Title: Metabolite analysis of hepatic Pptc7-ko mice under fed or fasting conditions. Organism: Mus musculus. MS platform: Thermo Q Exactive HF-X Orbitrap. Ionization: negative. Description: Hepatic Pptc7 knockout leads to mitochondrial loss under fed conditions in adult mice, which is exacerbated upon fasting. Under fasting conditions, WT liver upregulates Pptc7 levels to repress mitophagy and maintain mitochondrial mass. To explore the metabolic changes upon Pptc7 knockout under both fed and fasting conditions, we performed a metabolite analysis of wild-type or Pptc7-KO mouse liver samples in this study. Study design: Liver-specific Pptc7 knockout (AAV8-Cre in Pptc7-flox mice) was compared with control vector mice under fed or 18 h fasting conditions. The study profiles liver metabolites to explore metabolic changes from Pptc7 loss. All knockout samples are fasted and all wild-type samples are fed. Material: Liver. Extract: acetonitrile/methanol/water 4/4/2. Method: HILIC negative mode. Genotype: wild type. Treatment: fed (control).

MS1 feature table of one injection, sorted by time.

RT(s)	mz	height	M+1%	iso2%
232	210.103	1.5e6	-	-
232	137.035	7.5e5	-	-
232	150.991	7.2e5	-	-
233	160.990	7.4e5	-	-
234	117.045	1.8e6	7	-
234	117.055	1.5e6	-	-
235	151.144	1.1e6	-	-
235	91.029	9.2e5	-	-
236	85.003	1.7e6	-	-
237	122.975	1.3e6	-	-
237	117.055	1.4e6	-	-
237	93.008	1.3e6	-	-
237	516.281	9.7e5	-	-
241	150.905	2.0e6	-	-
241	151.148	7.8e5	-	-
244	325.041	4.1e6	10	-
244	108.019	1.8e6	-	-
245	150.993	5.3e5	-	-
246	151.059	7.4e5	-	-
247	516.289	1.2e6	-	-
247	123.901	1.1e6	-	-
247	206.082	9.1e5	-	-
247	91.029	8.6e5	-	-
247	147.065	6.3e5	-	-
247	93.008	1.2e6	-	-
247	125.899	5.2e5	-	-
249	572.805	6.8e5	-	-
249	516.288	1.2e6	-	-
251	85.003	1.9e6	-	-
252	124.001	1.7e6	-	-
252	91.029	1.0e6	-	-
253	228.009	2.6e6	-	-
257	116.024	1.6e6	-	-
257	138.055	1.6e6	-	-
257	516.287	1.3e6	-	-
257	337.236	5.6e5	22	-
259	140.907	8.3e5	-	-
259	154.876	7.0e5	-	-
259	102.971	6.1e5	-	-
259	146.850	5.7e5	-	-
259	94.920	5.6e5	-	-
259	141.123	5.5e5	-	-
260	331.186	5.8e5	-	-
262	119.975	1.3e6	-	-
262	411.193	7.6e5	-	-
263	96.976	1.2e6	-	-
263	79.956	1.0e6	-	-
263	204.066	6.1e5	-	-
264	121.028	9.2e5	-	-
264	85.999	8.5e5	-	-
264	87.044	7.5e5	-	-
264	91.029	8.2e5	-	-
265	165.019	2.3e6	-	-
265	131.034	6.1e5	-	-
267	208.028	6.0e5	-	-
268	91.029	9.0e5	-	-
269	185.042	1.6e6	-	-
269	516.289	1.3e6	-	-
269	277.005	8.5e5	-	-
272	188.017	1.8e6	-	-
273	104.042	1.7e6	-	-
273	101.023	9.4e5	-	-
274	162.041	6.1e5	-	-
275	120.995	7.9e5	-	-
278	295.067	2.3e6	-	-
279	87.008	2.0e6	-	-
279	284.974	5.6e5	-	-
280	91.029	9.2e5	-	-
284	87.008	1.9e6	-	-
284	116.933	1.3e6	-	-
285	85.028	1.2e6	-	-
285	91.029	8.6e5	-	-
285	222.764	6.8e5	-	-
286	80.869	9.4e5	-	-
286	175.024	6.8e5	-	-
286	233.030	4.6e6	9	-
286	277.056	9.8e5	-	-
286	216.015	5.7e5	-	-
286	250.986	5.2e5	-	-
287	252.935	3.5e6	10	97
287	84.950	2.6e6	-	-
287	145.013	2.2e6	-	-
287	163.896	1.3e6	-	-
287	365.036	1.0e6	15	-
287	181.011	7.2e5	-	-
287	71.013	3.6e6	-	-
287	135.970	2.0e6	-	-
287	169.849	1.5e6	-	-
287	328.964	1.1e6	16	-
287	124.987	6.2e5	-	-
288	347.025	3.2e6	15	-
288	165.894	1.3e6	-	-
288	167.851	1.1e6	-	-
288	174.012	9.5e5	-	-
288	224.762	5.8e5	-	-
292	130.022	5.6e5	-	-
293	87.008	1.8e6	-	-
293	91.029	8.8e5	-	-
293	135.970	2.0e6	-	-
293	93.008	1.4e6	-	-
293	102.019	8.5e5	-	-
294	84.950	2.3e6	-	-
294	255.012	9.1e5	-	-
295	199.996	8.1e5	-	-
296	115.003	5.5e5	-	-
297	94.029	5.8e5	-	-
298	116.928	2.7e6	-	-
298	134.046	1.3e6	-	-
299	124.001	1.7e6	-	-
299	226.996	2.9e6	8	34
300	93.008	1.3e6	-	-
300	83.013	1.2e6	-	-
301	337.078	6.7e5	-	-
301	208.985	5.9e5	-	-
302	116.933	1.3e6	-	-
303	85.003	1.8e6	-	-
303	91.029	8.5e5	-	-
307	135.970	2.1e6	-	-
311	168.013	2.3e6	-	-
312	167.020	2.2e6	-	-
313	250.995	5.1e5	-	-
313	91.029	9.2e5	-	-
314	135.970	2.1e6	-	-
316	199.037	6.7e5	-	-
316	206.066	1.9e6	9	-
317	226.056	1.3e6	-	-
318	163.060	4.1e6	-	-
318	116.024	1.6e6	-	-
319	224.085	1.8e6	19	-
319	301.005	1.8e6	-	-
319	223.028	1.2e6	-	-
321	116.928	2.5e6	-	-
322	85.003	1.8e6	-	-
322	142.991	5.1e5	-	-
324	315.174	9.4e5	21	-
324	134.046	1.1e6	-	-
324	91.029	8.6e5	-	-
325	244.897	7.3e5	-	-
327	116.024	1.7e6	-	-
327	159.964	5.8e5	-	-
328	116.928	2.7e6	-	-
328	85.003	1.8e6	-	-
328	116.933	1.4e6	-	-
328	91.029	1.0e6	-	-
331	192.066	9.1e5	-	-
332	135.970	2.2e6	-	-
332	178.050	1.9e6	-	-
332	216.984	6.0e5	-	-
335	91.029	8.9e5	-	-
345	215.023	2.9e6	-	-
347	91.029	1.0e6	-	-
348	123.901	9.3e5	-	-
349	177.040	2.3e6	-	-
352	162.939	1.4e6	-	-
354	116.024	1.6e6	-	-
354	91.029	9.1e5	-	-
355	135.970	2.3e6	-	-
355	774.544	6.5e5	-	-
355	93.008	1.3e6	-	-
362	151.025	5.4e5	-	-
364	746.513	1.6e6	48	-
364	596.288	1.6e6	-	-
364	748.528	6.7e5	-	-
367	116.928	2.3e6	-	-
370	85.003	1.9e6	-	-
370	116.024	1.7e6	-	-
370	134.046	1.2e6	-	-
370	168.033	6.1e5	-	-
371	93.008	1.4e6	-	-
371	750.544	6.0e5	50	-
371	597.291	5.1e5	-	-
371	116.933	1.1e6	-	-
373	158.081	1.7e6	-	-
375	191.019	1.9e6	-	-
375	87.008	1.2e6	-	-
375	723.516	6.8e5	-	-
375	489.277	5.4e5	-	-
377	116.933	1.3e6	-	-
378	84.950	2.9e6	-	-
379	162.982	1.6e6	-	-
379	722.513	1.5e6	-	-
379	485.282	1.1e6	-	-
379	870.527	7.4e5	47	-
382	135.970	2.6e6	-	-
382	116.933	1.2e6	-	-
383	190.054	2.5e6	10	-
383	103.039	2.3e6	-	-
383	87.008	1.3e6	-	-
383	723.981	1.8e6	-	-
384	84.950	2.7e6	-	-
385	116.024	2.2e6	-	-
385	85.003	1.9e6	-	-
385	91.029	9.9e5	-	-
386	723.479	2.1e6	-	-
386	786.508	2.1e6	48	-
386	872.541	6.1e5	58	16
386	84.950	2.8e6	-	-
386	710.471	5.6e5	-	-
387	116.927	2.1e6	-	-
387	123.901	1.1e6	-	-
389	473.282	5.5e5	-	-
390	93.008	1.4e6	-	-
390	116.933	1.2e6	-	-
390	88.039	9.7e5	-	-
390	91.029	9.2e5	-	-
391	84.950	2.7e6	-	-
391	516.289	2.0e6	-	-
391	119.975	1.3e6	-	-
392	199.996	1.2e6	-	-
393	724.485	1.7e6	-	-
393	91.029	8.8e5	-	-
393	517.283	5.3e5	-	-
394	760.493	4.6e6	49	-
394	844.511	3.1e6	48	27
394	954.535	1.5e6	61	-
394	848.541	1.3e6	54	15
394	936.473	1.1e6	-	-
394	793.555	7.3e5	-	-
394	958.565	6.8e5	-	-
394	431.228	6.5e5	-	-
394	776.523	6.2e5	57	-
394	103.039	2.0e6	-	-
395	119.975	1.3e6	-	-
395	87.008	1.2e6	-	-
395	98.024	1.2e6	-	-
395	91.029	1.1e6	-	-
396	253.031	5.7e5	-	-
396	85.003	1.8e6	-	-
397	197.031	1.5e6	9	-
397	724.988	1.3e6	59	-
397	752.523	8.7e5	-	-
398	116.024	1.7e6	8	-
398	937.476	6.7e5	-	-
398	912.473	5.8e5	45	-
398	930.535	5.3e5	53	-
401	119.975	1.2e6	-	-
401	737.496	2.6e6	-	-
401	136.990	1.3e6	-	-
401	820.512	1.2e6	56	-
401	347.134	8.7e5	22	-
402	84.950	2.9e6	-	-
402	87.008	1.3e6	-	-
402	116.933	1.2e6	-	-
402	256.019	9.7e5	-	-
403	116.024	1.7e6	-	-
403	124.001	1.7e6	-	-
403	156.066	7.6e5	-	-
404	474.854	5.6e5	-	-
405	71.013	1.9e6	-	-
405	179.034	8.2e5	-	-
406	103.039	1.7e6	-	-
406	204.066	8.7e5	-	-
406	255.019	3.2e6	-	-
406	293.891	2.1e6	6	-
406	116.927	1.8e6	-	-
406	374.894	1.7e6	-	-
406	146.850	6.4e5	-	-
406	154.876	6.1e5	-	-
406	332.884	5.8e5	-	-
406	208.934	5.8e5	-	-
407	434.861	1.8e6	31	21
407	414.887	6.5e5	-	-
407	392.905	6.1e5	-	-
407	822.526	6.0e5	57	-
407	824.540	5.6e5	60	-
407	372.865	5.5e5	-	-
407	396.931	5.3e5	-	-
409	314.873	7.1e5	-	-
409	234.929	6.4e5	-	-
409	712.492	3.5e6	42	-
409	314.928	3.1e6	-	-
409	728.524	5.9e5	50	-
410	274.880	5.2e5	-	-
411	647.344	1.6e6	-	-
411	294.888	1.5e6	-	-
411	796.511	1.4e6	49	20
411	313.931	7.8e5	-	-
412	116.928	1.9e6	-	-
412	179.020	5.6e5	-	-
412	140.907	6.2e5	-	-
413	148.906	7.3e5	-	-
413	140.985	5.8e5	-	-
413	235.953	2.9e6	-	-
413	91.029	9.3e5	-	-
413	148.969	7.1e5	-	-
414	293.945	8.4e5	-	-
414	648.347	6.3e5	30	-
414	336.909	6.0e5	-	-
414	512.269	5.7e5	-	-
415	254.961	1.8e6	-	-
415	483.096	1.1e6	33	-
415	305.023	8.7e5	-	-
415	207.994	7.4e5	23	-
415	688.493	6.6e5	35	-
415	233.978	6.5e5	27	-
415	254.906	6.1e5	-	-
415	294.942	5.9e5	-	-
415	156.000	2.6e6	-	-
415	898.579	5.3e5	-	-
416	142.019	2.7e6	-	-
416	135.970	2.0e6	-	-
416	157.005	6.5e5	-	-
416	167.931	6.2e5	-	-
416	91.029	8.0e5	-	-
418	174.954	2.7e6	-	-
418	946.579	7.4e5	60	-
418	922.578	5.2e5	54	-
418	173.957	4.1e6	14	-
418	71.013	1.9e6	-	-
418	155.946	7.4e5	-	-
418	156.943	5.1e5	-	-
419	85.003	1.7e6	-	-
420	914.585	5.6e5	-	-
421	176.038	1.9e6	11	-
422	909.550	3.7e6	58	-
422	116.024	1.6e6	-	-
422	237.091	1.4e6	7	-
422	73.028	1.1e6	-	-
422	913.580	9.0e5	-	-
422	899.565	7.1e5	60	-
422	890.592	3.7e6	54	-
422	867.593	3.2e6	-	-
422	848.564	1.2e6	-	-
422	792.548	7.4e5	26	-
422	883.833	5.9e5	51	-
422	887.242	5.5e5	49	-
422	141.123	5.3e5	-	-
423	508.222	1.4e6	24	-
423	867.549	1.3e6	62	-
423	339.078	7.9e5	-	-
423	851.597	5.3e5	-	-
424	881.519	3.8e6	54	-
424	790.538	3.3e6	55	-
424	766.539	2.9e6	50	-
424	847.561	2.5e6	-	-
424	871.535	1.8e6	55	19
424	870.618	1.7e6	-	-
424	87.008	1.3e6	-	-
424	500.278	1.1e6	25	-
424	894.616	1.0e6	-	-
424	147.029	9.1e5	-	-
424	794.572	7.8e5	68	23
424	824.565	7.7e5	-	-
424	849.573	6.3e5	-	-
424	850.559	5.1e5	-	-
425	229.155	1.1e6	15	-
425	130.930	1.1e6	-	-
425	843.549	1.0e6	-	-
426	111.008	3.4e6	-	-
426	838.561	2.7e6	53	-
426	162.022	2.4e6	-	-
426	71.013	2.2e6	-	-
426	116.933	1.6e6	-	-
426	823.561	1.5e6	-	-
426	524.278	1.4e6	29	-
426	855.503	1.2e6	55	-
426	137.986	1.1e6	-	-
426	174.012	7.6e5	-	-
426	476.278	6.8e5	-	-
426	198.024	6.6e5	-	-
426	124.987	6.3e5	-	-
426	144.066	3.3e6	9	-
426	768.554	1.4e6	43	-
426	146.027	7.3e5	-	-
426	825.575	6.8e5	-	-
426	871.624	6.6e5	58	-
426	478.294	6.5e5	-	-
426	175.024	5.6e5	-	-
427	85.003	1.6e6	-	-
427	770.571	1.6e6	48	14
427	827.595	8.7e5	40	-
428	861.549	4.6e6	51	15
428	145.050	3.3e6	9	-
428	830.591	7.0e5	55	-
429	819.550	2.8e6	51	-
429	452.278	2.0e6	25	-
429	802.559	1.4e6	60	-
429	480.309	1.4e6	31	-
429	210.044	8.2e5	-	-
429	804.575	5.8e5	59	-
429	790.564	3.0e6	48	-
429	788.547	7.7e5	40	-
429	831.504	6.3e5	54	-
430	155.873	9.3e5	-	-
431	154.946	4.3e6	-	-
431	146.907	3.1e6	-	-
431	173.957	2.6e6	14	-
431	792.577	2.5e6	43	-
431	174.954	2.0e6	-	-
431	148.906	1.3e6	-	-
431	157.871	6.2e5	-	-
431	103.956	5.5e5	-	-
431	232.979	3.8e6	-	-
431	898.579	2.0e6	50	-
431	349.076	1.4e6	-	-
431	233.924	1.4e6	11	-
431	292.946	1.2e6	-	-
431	149.944	7.9e5	-	-
431	214.832	5.2e5	-	-
432	292.891	1.6e6	-	-
